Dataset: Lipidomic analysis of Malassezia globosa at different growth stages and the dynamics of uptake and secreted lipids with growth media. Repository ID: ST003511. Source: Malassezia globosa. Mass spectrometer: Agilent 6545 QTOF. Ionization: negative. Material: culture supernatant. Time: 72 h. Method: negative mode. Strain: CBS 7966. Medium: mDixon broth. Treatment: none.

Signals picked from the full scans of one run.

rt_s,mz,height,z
1740,146.962,9.2e2,-
1741,109.041,1.5e3,-
1741,104.001,1.1e3,-
1742,955.972,1.7e3,-
1742,116.026,1.9e3,-
1744,104.997,2.1e3,-
1745,221.025,1.6e3,-
1745,148.008,1.1e3,-
1745,151.021,9.8e2,-
1746,134.877,9.7e2,-
1746,146.962,1.1e3,-
1748,174.828,1.2e3,-
1748,223.021,1.4e3,-
1750,182.921,9.3e2,-
1751,198.022,1.2e3,-
1751,180.923,1.1e3,-
1751,160.009,1.3e3,-
1752,234.761,1.2e3,-
1752,255.234,1.2e3,-
1753,182.989,2.1e3,-
1754,223.021,1.6e3,-
1754,146.962,1.4e3,-
1754,138.860,1.1e3,-
1756,130.996,9.2e2,-
1757,109.041,1.4e3,-
1757,181.010,1.1e3,-
1761,130.017,2.0e3,-
1761,223.020,1.3e3,-
1762,176.020,1.8e3,-
1762,155.874,1.4e3,-
1763,104.001,1.0e3,-
1763,173.829,9.4e2,-
1764,174.956,1.5e3,-
1765,109.041,1.4e3,-
1766,134.877,1.1e3,-
1769,157.871,1.8e3,-
1769,149.005,9.6e2,-
1769,175.023,1.0e3,-
1771,239.060,9.6e2,-
1772,132.879,1.1e3,-
